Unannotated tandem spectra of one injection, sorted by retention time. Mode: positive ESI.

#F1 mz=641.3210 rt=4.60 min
89.0601 12, 228.1215 11, 255.1459 16, 269.1351 12, 300.1606 11, 301.1207 15, 301.1532 48, 302.1595 31, 329.1634 11, 401.1658 20, 427.1156 13, 429.1626 38, 431.1808 38, 516.2310 100, 517.2404 40, 639.3044 76, 639.7095 12, 641.3121 71.

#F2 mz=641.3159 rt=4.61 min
124.0741 17, 257.1240 13, 269.1234 15, 301.1541 79, 302.1574 22, 303.1402 20, 328.1407 16, 331.1376 13, 401.1752 14, 429.1701 52, 430.1761 13, 431.1780 51, 432.1764 14, 516.2284 62, 517.2288 21, 638.2908 26, 639.3029 100, 641.3206 36.

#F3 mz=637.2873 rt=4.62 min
89.0585 25, 133.0853 24, 163.0873 21, 166.0869 27, 241.1362 35, 257.1252 21, 301.1543 100, 302.1646 42, 328.1411 24, 329.1453 49, 386.1772 23, 411.1607 22, 413.1625 25, 429.1635 99, 430.1709 27, 431.1764 46, 516.2311 55, 637.2791 78.

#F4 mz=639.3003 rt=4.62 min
176.1048 9, 242.1386 12, 257.1268 12, 273.1592 12, 285.1242 15, 301.1542 100, 302.1533 11, 328.1375 12, 339.1472 13, 401.1687 12, 429.1638 71, 430.1627 27, 431.1743 26, 432.1843 25, 516.2264 47, 517.2322 34, 637.2872 51, 639.3030 96.

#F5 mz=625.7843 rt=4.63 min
243.9404 7, 245.9361 12, 246.9221 9, 267.9415 7, 269.9376 7, 289.9413 7, 331.9515 9, 343.1650 19, 344.1693 14, 393.9699 7, 540.0082 13, 558.0151 8, 591.3182 11, 592.3167 7, 593.3336 10, 622.0294 100, 623.0312 86, 624.0364 16.

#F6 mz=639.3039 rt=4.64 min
207.1137 4, 257.1285 7, 273.1565 7, 285.1206 5, 286.1346 7, 287.1375 6, 301.1533 44, 302.1565 13, 328.1375 8, 329.1469 14, 342.0612 5, 413.1722 5, 429.1651 17, 431.1809 15, 516.2341 21, 517.2372 5, 637.2842 27, 639.3013 100.

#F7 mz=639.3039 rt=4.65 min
215.1172 12, 255.1465 7, 287.1384 9, 288.1479 16, 301.1545 100, 302.1559 22, 361.0362 10, 367.1637 9, 401.1688 10, 429.1633 41, 430.1687 15, 431.1823 35, 516.2347 22, 517.2336 12, 564.6684 8, 632.3544 8, 637.2858 40, 639.3055 98.

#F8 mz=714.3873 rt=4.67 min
159.1124 7, 241.1339 7, 281.1342 9, 301.1556 18, 392.1942 12, 404.1979 8, 405.1998 7, 406.2105 11, 464.2176 95, 465.2208 60, 466.2329 14, 467.2368 16, 589.3020 100, 590.3057 61, 591.3145 62, 592.3151 13, 667.6372 10, 714.3860 86.

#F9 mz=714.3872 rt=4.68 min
109.0642 6, 241.1333 7, 301.1497 7, 302.1515 10, 392.1935 21, 406.2122 12, 421.2090 6, 446.2118 8, 452.2146 6, 464.2172 92, 465.2213 32, 466.2283 24, 467.2376 7, 589.3040 99, 590.3073 29, 591.3166 29, 592.3260 15, 714.3887 100.

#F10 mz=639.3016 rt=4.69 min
126.0583 6, 133.0876 6, 257.1244 7, 273.1608 6, 301.1523 87, 302.1598 18, 303.1357 15, 329.1489 7, 401.1720 12, 413.1634 6, 429.1653 26, 430.1708 10, 431.1837 24, 432.1834 9, 516.2328 16, 517.2299 9, 637.2909 41, 639.3003 100.

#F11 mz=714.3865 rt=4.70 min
301.1563 7, 333.1816 5, 392.1945 7, 404.1974 5, 405.2014 4, 406.2188 7, 446.2073 4, 447.2119 3, 464.2169 34, 465.2244 10, 466.2306 13, 467.2328 3, 531.2945 3, 589.3040 42, 590.3094 17, 591.3196 20, 592.3279 10, 714.3875 100.

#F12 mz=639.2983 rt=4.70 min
109.0663 13, 133.0863 17, 273.1210 15, 273.1627 13, 275.1383 12, 283.1479 17, 289.1608 11, 301.1574 100, 302.1538 32, 329.1476 16, 419.6996 12, 429.1669 35, 430.1714 21, 431.1808 26, 516.2303 17, 517.2328 16, 637.3203 38, 639.3007 98.

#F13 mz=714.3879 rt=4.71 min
138.0936 9, 299.1404 17, 301.1544 19, 302.1535 11, 333.1826 16, 350.1619 10, 404.1950 14, 406.2148 17, 464.2181 85, 465.2257 18, 466.2252 15, 467.2430 19, 468.2517 10, 589.3013 100, 590.3029 35, 591.3169 77, 592.3290 14, 714.3895 87.

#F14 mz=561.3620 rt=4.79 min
115.0750 5, 117.0834 7, 131.0848 10, 193.0011 5, 203.1117 7, 272.1499 6, 345.1441 5, 366.1641 7, 417.0817 5, 447.2101 7, 510.1236 7, 538.2912 6, 540.3207 6, 543.3745 6, 545.2601 7, 545.3327 9, 559.3397 10, 561.3617 100.

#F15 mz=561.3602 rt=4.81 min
111.0818 5, 150.0525 4, 161.0692 5, 177.1024 5, 199.1284 4, 219.0659 7, 283.1691 5, 289.0573 5, 333.2132 5, 344.1648 5, 373.2483 5, 481.2796 4, 507.3565 5, 516.2981 5, 524.7805 4, 543.2523 5, 559.3161 10, 561.3605 100.

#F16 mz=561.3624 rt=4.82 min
177.1632 5, 199.1280 5, 245.1579 5, 325.6899 5, 387.1184 5, 418.2040 5, 445.2010 6, 459.1618 5, 506.2696 5, 515.0029 6, 518.9959 5, 521.5557 8, 524.3564 5, 536.8278 5, 537.2079 6, 559.2919 7, 559.3425 12, 561.3601 100.

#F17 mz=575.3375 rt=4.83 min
133.0831 6, 178.1153 6, 279.1459 9, 320.1248 7, 331.1884 6, 339.1548 7, 395.7079 5, 406.0667 8, 439.2165 5, 445.2622 6, 453.2632 6, 491.2355 6, 503.3191 34, 504.3144 21, 529.2398 5, 533.2248 9, 572.9735 6, 575.3393 100.

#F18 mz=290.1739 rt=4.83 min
117.0596 7, 144.0918 9, 160.0724 10, 161.0755 5, 173.0853 4, 174.0431 5, 186.0538 7, 187.0641 6, 188.0049 5, 188.0701 16, 189.0803 19, 193.1373 5, 198.0886 6, 202.0875 8, 228.1055 6, 248.8950 5, 274.0263 5, 290.1753 100.

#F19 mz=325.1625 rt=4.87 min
98.9674 8, 98.9841 7, 123.1127 7, 136.0796 7, 161.1440 10, 165.1060 10, 174.9882 19, 199.0254 7, 203.1384 8, 218.1978 7, 247.1986 8, 251.0078 7, 263.1619 7, 265.1082 8, 265.1370 22, 279.0965 9, 323.1777 17, 325.1646 100.

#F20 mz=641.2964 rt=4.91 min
87.0417 7, 102.0621 8, 120.0954 8, 124.0769 7, 133.0839 8, 168.0898 7, 177.1087 7, 214.1298 11, 223.0820 9, 277.0962 9, 307.1880 8, 325.1677 9, 340.1524 10, 343.1295 100, 344.1407 18, 365.0065 8, 393.1987 8, 521.0717 7.

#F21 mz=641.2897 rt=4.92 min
89.0606 9, 117.0880 13, 207.0610 10, 241.1239 9, 299.1478 11, 313.2824 15, 320.1685 7, 328.9240 18, 343.1274 100, 344.1292 12, 391.1551 11, 488.7161 7, 489.1969 8, 529.2452 10, 594.8054 8, 619.1914 8, 639.1892 7, 639.3087 24.

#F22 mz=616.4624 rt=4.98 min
117.0890 43, 131.0688 65, 232.9221 38, 245.9369 74, 246.9216 46, 252.9286 41, 265.9412 32, 269.9358 37, 274.9293 31, 285.9455 41, 287.9425 34, 289.9424 55, 331.9551 37, 475.9894 32, 540.0088 41, 558.0092 37, 599.4378 51, 616.4567 100.

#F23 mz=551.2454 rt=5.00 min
136.0799 12, 160.0680 9, 173.1260 11, 230.1417 9, 259.1060 9, 291.1349 12, 292.0497 9, 432.2079 18, 433.2784 14, 465.1409 11, 491.2311 18, 493.2419 13, 494.2469 9, 504.1267 12, 534.2946 16, 534.9556 11, 548.3570 13, 551.2505 100.

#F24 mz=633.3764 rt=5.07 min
115.0721 11, 119.0872 8, 131.0854 16, 133.0844 12, 144.0743 8, 159.1199 8, 215.1263 10, 271.1696 9, 324.2804 9, 335.1684 18, 363.2181 9, 379.2073 8, 397.1527 9, 397.2225 9, 561.3602 50, 562.3657 11, 597.2285 9, 633.3819 100.

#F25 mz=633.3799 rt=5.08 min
124.0817 8, 147.1178 8, 147.9983 8, 173.1336 9, 207.1992 8, 227.0834 8, 232.1265 10, 237.1577 7, 259.1782 7, 321.1417 15, 366.1895 10, 437.2507 7, 561.3636 40, 562.3566 8, 562.3969 10, 593.4814 9, 611.8458 7, 633.3794 100.

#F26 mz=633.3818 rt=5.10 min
171.0984 4, 179.1033 4, 185.0810 4, 285.0079 4, 321.1495 7, 335.1617 12, 339.1583 9, 343.1272 5, 353.1793 5, 413.3140 4, 447.2772 4, 557.2935 5, 561.3580 18, 562.3788 5, 563.3671 5, 589.3104 4, 631.3366 4, 633.3815 100.

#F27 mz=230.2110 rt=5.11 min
90.0530 5, 109.0918 4, 121.0246 4, 147.0513 5, 181.1968 4, 181.8895 4, 184.2110 11, 202.2143 23, 205.0127 4, 212.2021 16, 228.2328 6, 230.2090 100.

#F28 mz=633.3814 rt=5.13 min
173.1343 8, 215.1227 7, 255.1736 6, 271.1495 6, 310.1460 7, 318.8742 9, 321.1490 9, 335.1650 9, 336.1762 8, 339.1515 6, 384.7224 6, 497.2334 7, 561.3656 39, 562.3160 6, 562.3842 9, 605.3000 6, 606.6769 6, 633.3786 100.

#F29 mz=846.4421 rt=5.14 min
119.0849 58, 120.0883 11, 129.0551 5, 135.0795 27, 136.0831 3, 281.1365 15, 282.1395 3, 295.1152 3, 415.2104 100, 416.2125 26, 417.2173 6, 432.2346 40, 433.2354 5, 434.2412 2, 437.1952 17, 438.1909 4.

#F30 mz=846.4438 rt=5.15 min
119.0842 36, 120.0884 3, 135.0793 14, 136.0825 2, 147.0648 2, 281.1372 10, 282.1426 4, 415.2110 100, 416.2146 26, 417.2175 3, 432.2375 35, 433.2398 10, 434.2436 2, 437.1945 16.

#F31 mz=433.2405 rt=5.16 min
107.0836 6, 119.0845 100, 120.0876 7, 129.0527 4, 133.0640 3, 135.0789 28, 136.0836 2, 147.0649 6, 281.1385 15, 282.1445 5, 405.1603 8, 407.1219 3, 415.2114 35, 416.2179 8, 417.2211 3, 423.1707 2, 424.1758 2.

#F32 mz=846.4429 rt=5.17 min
119.0845 45, 120.0876 4, 129.0543 4, 135.0795 18, 281.1383 9, 415.2130 100, 416.2151 25, 417.2172 5, 432.2378 42, 433.2404 9, 437.1894 21, 438.1961 3.

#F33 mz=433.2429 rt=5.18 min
85.0281 2, 111.0431 2, 119.0848 100, 120.0875 11, 129.0490 3, 135.0792 39, 147.0665 3, 277.1089 2, 281.1359 10, 282.1462 4, 367.1459 2, 387.1498 4, 396.1697 3, 405.1609 12, 406.1607 5, 415.2122 50, 416.2175 11, 423.1719 6.

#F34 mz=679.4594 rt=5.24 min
81.0294 3, 107.0864 4, 150.0879 3, 150.1337 3, 171.1115 5, 255.1820 3, 281.1840 4, 287.1935 4, 288.1383 3, 335.1644 7, 357.1368 8, 371.1696 4, 373.2215 3, 518.9020 3, 533.4442 3, 541.8038 3, 676.3987 4, 679.4615 100.

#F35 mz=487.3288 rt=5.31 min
133.1038 15, 135.1180 14, 137.0965 13, 158.1285 14, 185.1409 14, 233.1870 17, 247.1715 23, 293.2129 15, 353.2300 13, 402.4352 13, 419.1806 20, 421.1307 26, 426.1335 25, 444.1516 22, 444.2137 13, 463.1283 13, 485.3256 15, 487.3262 100.

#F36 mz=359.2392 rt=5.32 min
110.0765 6, 111.1099 3, 148.0444 4, 203.1093 4, 205.1276 5, 237.1333 4, 239.1774 4, 257.1926 6, 263.2407 7, 273.1746 6, 285.8965 5, 289.1550 3, 293.1928 4, 297.1584 4, 318.2675 7, 357.1505 25, 357.2770 5, 359.2385 100.

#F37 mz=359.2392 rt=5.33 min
99.0435 4, 107.0844 5, 162.1354 4, 164.1174 3, 190.0411 4, 195.1340 3, 215.1926 5, 229.1438 4, 248.1683 5, 261.1811 4, 340.2788 4, 341.1473 4, 341.2502 8, 341.3107 4, 348.8916 4, 357.1453 50, 357.2727 18, 359.2400 100.

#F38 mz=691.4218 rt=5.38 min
125.0947 6, 133.0842 8, 168.0889 6, 184.8610 6, 187.2423 8, 199.1303 12, 330.2213 6, 335.1660 8, 357.1468 13, 359.1468 8, 534.0970 7, 619.4053 42, 620.4088 27, 621.4040 7, 669.3566 6, 676.0891 6, 689.4137 7, 691.4250 100.

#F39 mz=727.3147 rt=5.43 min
119.0882 9, 131.0810 9, 133.1068 12, 157.0946 11, 179.1808 9, 225.1636 17, 278.1520 8, 283.2042 8, 285.1780 20, 387.2407 12, 524.5402 10, 547.2408 12, 665.3098 11, 666.3019 9, 666.3334 10, 712.4849 8, 725.3375 96, 727.3206 100.

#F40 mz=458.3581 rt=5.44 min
89.0637 9, 115.0867 43, 116.0847 8, 118.0717 7, 127.0887 8, 133.0959 17, 159.1005 8, 173.0906 7, 190.1159 11, 243.1853 13, 300.2735 9, 363.1050 8, 401.1991 8, 411.4974 8, 419.1761 11, 433.1618 8, 440.3552 8, 458.3593 100.

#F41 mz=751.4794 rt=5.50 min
115.0973 8, 159.1130 8, 227.1391 9, 251.0614 8, 277.2288 9, 378.8374 8, 383.1570 8, 385.1412 9, 421.1865 9, 439.2502 8, 477.2983 10, 613.3348 8, 633.3241 10, 679.4674 51, 681.4611 8, 705.3711 8, 742.4305 8, 751.4861 100.

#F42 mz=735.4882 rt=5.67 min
87.0418 6, 102.0697 4, 124.0696 5, 146.0899 10, 191.1460 5, 195.1019 4, 243.1542 10, 374.8118 4, 385.1730 4, 420.1985 7, 434.2876 5, 564.2941 5, 658.3736 5, 681.4537 4, 732.5548 5, 733.3475 4, 733.9548 4, 735.4877 100.

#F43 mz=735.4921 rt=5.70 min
89.0590 8, 118.0844 5, 129.0666 5, 131.0836 8, 133.0877 11, 157.1015 8, 185.1348 8, 265.1632 8, 313.2148 11, 371.1668 11, 385.1773 8, 470.3026 6, 613.3123 8, 673.3475 8, 674.3433 6, 731.2034 6, 733.3590 13, 735.4896 100.

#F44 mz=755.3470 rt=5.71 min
145.1052 13, 157.1010 10, 222.1548 8, 302.1796 8, 358.2761 9, 453.2697 8, 455.2417 9, 595.3513 9, 633.3300 11, 635.3110 19, 693.3445 17, 694.3702 11, 695.3290 40, 696.3342 14, 735.8189 8, 752.3547 13, 753.3566 59, 755.3555 100.

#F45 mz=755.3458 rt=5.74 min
117.0903 7, 133.0808 8, 177.1160 12, 243.1599 8, 253.1963 15, 453.2637 11, 455.2388 10, 513.2861 7, 515.2696 19, 573.3061 9, 575.2857 11, 634.0242 9, 693.3425 15, 694.3561 10, 695.3375 19, 696.3468 12, 753.3640 100, 755.3519 85.

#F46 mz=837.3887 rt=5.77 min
165.1308 9, 175.0956 12, 183.1173 11, 193.1220 9, 221.1440 12, 335.2284 10, 336.2442 9, 385.1705 9, 597.3060 15, 601.3513 9, 657.2847 10, 737.5040 19, 777.3653 17, 778.3607 10, 781.3694 9, 814.3568 9, 835.4402 9, 837.3918 100.

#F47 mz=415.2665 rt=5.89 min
89.0578 3, 119.0838 3, 122.1068 2, 133.0848 2, 145.1003 4, 177.1156 2, 177.1610 8, 178.1696 3, 187.0714 3, 191.0904 2, 203.0987 2, 210.1160 2, 295.2254 3, 357.2304 2, 376.1384 2, 413.2316 3, 413.2888 3, 415.2661 100.

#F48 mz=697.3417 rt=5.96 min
80.9362 6, 89.0596 10, 296.0590 7, 315.2343 9, 397.2316 8, 407.2128 8, 455.2769 6, 515.3024 9, 575.3210 8, 577.3092 12, 635.3396 8, 636.3450 12, 637.3160 11, 638.3283 9, 683.0594 6, 694.3422 8, 695.3641 86, 697.3483 100.

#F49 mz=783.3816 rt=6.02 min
89.0607 6, 147.1133 6, 483.2652 6, 543.2786 5, 603.3121 5, 663.3363 7, 721.3695 13, 722.3760 5, 723.3470 16, 724.3619 8, 749.9795 5, 773.0084 5, 779.3918 15, 779.4417 6, 780.3940 14, 781.3953 100, 781.4836 6, 783.3798 99.

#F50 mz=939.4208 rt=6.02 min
131.0812 11, 141.0677 13, 176.0912 10, 309.2032 9, 385.1859 9, 501.3412 11, 579.3029 10, 595.3320 10, 599.1111 10, 600.1238 12, 639.3149 9, 699.3101 10, 879.3872 10, 880.3842 11, 880.4504 14, 930.0898 11, 936.4856 9, 939.4199 100.

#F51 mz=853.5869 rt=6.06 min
87.0433 3, 117.0659 4, 117.0901 10, 175.0950 5, 175.1424 3, 177.1141 5, 405.2508 3, 616.3316 3, 681.4288 3, 759.4435 3, 773.4187 3, 793.3481 3, 849.4229 3, 849.6397 4, 850.5388 3, 851.4352 4, 851.5356 6, 853.5906 100.

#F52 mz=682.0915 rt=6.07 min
85.1000 42, 89.0580 72, 124.0806 21, 133.0847 100, 168.1064 17, 177.1110 53, 221.1395 27, 243.1508 17, 247.2059 20, 265.1617 20, 291.2314 27, 451.2290 17, 676.4094 18, 678.9427 18, 679.4506 20, 680.1023 73, 680.4322 78, 682.0895 95.

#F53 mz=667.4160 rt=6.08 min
87.0421 20, 89.0591 72, 121.0638 22, 124.0797 26, 133.0850 100, 144.0779 30, 166.0889 20, 177.1113 70, 221.1395 30, 243.1496 28, 247.2043 30, 291.2315 24, 311.2050 21, 451.2297 23, 659.7511 19, 665.4276 48, 665.7504 25, 667.4088 80.

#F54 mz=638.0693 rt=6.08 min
85.0996 25, 87.0423 27, 89.0588 71, 124.0827 24, 133.0856 100, 144.0767 26, 166.0888 32, 177.1120 53, 188.1024 24, 199.1259 20, 221.1381 38, 291.2317 32, 451.2234 24, 630.7352 17, 635.3389 21, 636.0707 41, 636.4121 47, 638.0606 60.

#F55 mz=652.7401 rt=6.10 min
85.0998 20, 87.0429 14, 89.0581 56, 127.1457 14, 133.0848 100, 166.0900 18, 177.1114 56, 199.1248 16, 210.1171 15, 221.1382 28, 243.1507 14, 247.2043 20, 291.2330 28, 645.0742 16, 647.0611 15, 650.7469 46, 651.0812 39, 652.7333 91.

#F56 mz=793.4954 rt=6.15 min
87.0425 12, 89.0586 22, 121.0644 7, 131.0693 7, 133.0851 38, 177.1108 25, 221.1377 11, 247.2051 18, 265.1619 7, 291.2316 15, 407.2021 7, 451.2302 8, 495.2546 6, 782.4974 6, 782.9781 7, 789.5226 7, 790.9984 100, 791.4987 84.

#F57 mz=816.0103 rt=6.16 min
87.0432 10, 89.0583 28, 117.0905 7, 121.0638 10, 133.0851 40, 175.0945 9, 177.1105 21, 221.1376 10, 243.1487 8, 247.2038 15, 265.1631 10, 291.2309 19, 292.2333 7, 451.2279 7, 804.5016 7, 813.0109 98, 813.5124 100, 814.0143 61.

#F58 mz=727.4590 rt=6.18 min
85.0999 6, 87.0428 8, 89.0590 23, 121.0641 6, 131.0689 6, 133.0849 38, 165.0900 7, 177.1117 20, 199.1234 7, 221.1382 15, 243.1512 10, 247.2049 11, 265.1645 10, 291.2311 16, 335.2589 7, 716.4448 11, 724.9604 100, 725.4618 75.

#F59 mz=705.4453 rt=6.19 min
87.0427 7, 89.0586 26, 127.1468 6, 131.0690 6, 133.0852 34, 165.0886 6, 177.1112 31, 199.1243 8, 209.1159 6, 221.1367 21, 243.1503 11, 247.2063 8, 265.1644 10, 291.2302 13, 694.4302 14, 694.9312 6, 702.9449 100, 703.4476 78.

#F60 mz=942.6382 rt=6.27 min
89.0584 14, 103.0376 6, 121.0621 5, 131.0670 7, 133.0853 33, 163.0970 5, 175.0961 11, 177.1109 10, 247.2055 26, 248.2088 5, 273.2205 7, 291.2329 29, 335.2560 5, 861.4831 8, 939.5095 10, 939.6035 6, 940.5836 6, 942.6387 100.

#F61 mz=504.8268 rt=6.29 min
85.1000 39, 89.0587 100, 103.0370 19, 121.0630 49, 127.1460 26, 133.0835 76, 155.1006 21, 165.0887 39, 166.0932 20, 177.1123 34, 243.1516 21, 247.2046 30, 254.1374 21, 291.2311 23, 335.2586 23, 433.2417 28, 496.8165 32, 503.3195 30.

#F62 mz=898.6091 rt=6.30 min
89.0592 34, 103.0377 7, 121.0636 8, 131.0673 11, 133.0851 29, 149.0940 7, 165.0927 8, 177.1079 10, 247.2049 44, 291.2319 27, 367.2039 7, 817.4529 6, 881.5958 9, 895.4980 19, 895.5549 19, 896.4907 9, 896.5556 12, 898.6151 100.

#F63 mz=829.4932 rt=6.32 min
89.0575 2, 117.0895 1, 177.1112 1, 247.2030 1, 248.2102 2, 291.2243 1, 305.2512 1, 685.3859 1, 743.3851 2, 771.4885 7, 772.4930 2, 773.4950 1, 825.4046 2, 825.5425 10, 826.5446 6, 827.0121 2, 827.5128 3, 829.4938 100.

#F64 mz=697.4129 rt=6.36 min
87.0425 1, 89.0577 2, 133.0869 2, 149.1294 1, 177.1114 1, 221.1402 1, 291.2327 1, 449.2012 1, 611.3017 1, 639.4066 7, 640.4146 3, 641.4139 2, 693.4606 1, 694.4612 4, 694.9426 1, 695.3685 2, 695.4584 2, 697.4142 100.

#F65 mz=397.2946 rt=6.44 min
85.0989 6, 89.0581 13, 121.0632 38, 127.1481 8, 128.1459 4, 133.0848 22, 165.0857 18, 209.1176 5, 247.2057 8, 271.1534 100, 272.1534 6, 281.1720 4, 291.2305 7, 292.2311 8, 356.9920 4, 395.2446 8, 395.2975 5, 397.2905 22.

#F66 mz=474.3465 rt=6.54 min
81.0678 24, 109.0987 40, 111.1104 18, 117.0892 100, 163.1483 38, 175.1267 32, 204.1520 27, 232.2161 19, 233.1725 54, 233.2240 25, 259.1387 17, 277.1205 19, 292.2923 20, 307.1064 72, 363.1744 31, 364.1753 18, 419.2281 33, 469.8618 17.

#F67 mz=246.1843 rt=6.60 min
112.0518 5, 124.0864 18, 124.1079 6, 147.0724 6, 185.1325 10, 189.1134 10, 202.1138 6, 214.1273 4, 216.1373 3, 224.1584 5, 225.9322 7, 230.1533 45, 231.1653 18, 246.1826 100.

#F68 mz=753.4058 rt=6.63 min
121.0979 4, 133.0876 6, 237.1676 4, 453.3035 6, 513.3055 8, 514.3337 5, 573.3448 7, 633.3656 5, 634.3551 4, 691.3903 4, 693.3798 20, 694.3914 6, 721.9502 5, 749.4162 4, 750.4181 14, 751.4251 35, 751.5139 18, 753.4103 100.

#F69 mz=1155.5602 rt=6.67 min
157.1032 5, 169.1007 7, 181.1026 5, 183.1167 7, 735.4080 5, 795.4279 5, 915.4615 6, 973.5088 5, 975.5048 9, 976.4830 6, 1035.5094 11, 1036.5217 7, 1095.5276 9, 1096.5208 5, 1151.5687 6, 1152.5586 9, 1153.5714 34, 1155.5603 100.

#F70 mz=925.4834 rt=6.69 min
121.0988 8, 133.0833 11, 276.1653 8, 506.3417 8, 623.3943 12, 683.4049 11, 745.4166 11, 747.4114 9, 804.4558 12, 805.4510 10, 863.4785 27, 865.4398 15, 865.4841 11, 921.4766 29, 921.9750 9, 922.4832 29, 923.4879 55, 925.4796 100.

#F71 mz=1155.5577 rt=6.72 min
183.1187 7, 185.1287 5, 251.1783 5, 675.3741 6, 855.4506 8, 915.4829 5, 975.4876 11, 976.5054 6, 1035.5094 7, 1036.5197 8, 1095.5493 11, 1096.5273 5, 1097.5737 6, 1151.5668 8, 1152.5569 7, 1152.6095 6, 1153.5859 31, 1155.5635 100.

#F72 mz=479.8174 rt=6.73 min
85.1018 27, 89.0584 87, 103.0376 34, 133.0842 25, 151.0641 25, 173.0789 28, 177.1064 38, 188.1051 17, 189.1112 18, 273.2143 16, 284.1650 17, 299.2368 19, 363.2428 16, 377.2185 17, 380.6982 27, 439.3346 19, 440.3586 19, 477.3174 100.

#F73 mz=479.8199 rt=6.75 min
85.0995 41, 87.0433 91, 89.0584 95, 97.0984 48, 103.0365 98, 104.0432 33, 133.0872 57, 155.1037 37, 165.0965 48, 172.1027 41, 177.1100 67, 279.2059 47, 323.2457 34, 445.3277 41, 446.3425 36, 466.3800 48, 477.3021 100, 479.8236 64.

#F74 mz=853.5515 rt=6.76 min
87.0428 2, 133.0869 3, 159.1167 2, 171.1159 2, 185.1304 2, 551.3334 3, 611.3558 2, 671.3832 3, 731.3962 2, 792.4223 3, 795.5503 6, 796.5417 3, 849.6023 6, 850.4805 2, 850.6021 7, 851.4375 45, 851.5976 2, 853.5519 100.

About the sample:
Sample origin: Homo sapiens
Acquired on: maXis impact HD
Preparation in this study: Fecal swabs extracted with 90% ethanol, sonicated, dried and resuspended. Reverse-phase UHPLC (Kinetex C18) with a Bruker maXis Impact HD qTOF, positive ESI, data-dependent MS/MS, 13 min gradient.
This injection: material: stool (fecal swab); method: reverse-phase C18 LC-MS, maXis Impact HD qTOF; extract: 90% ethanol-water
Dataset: American Gut Phase 1 - Metabolomics
Repository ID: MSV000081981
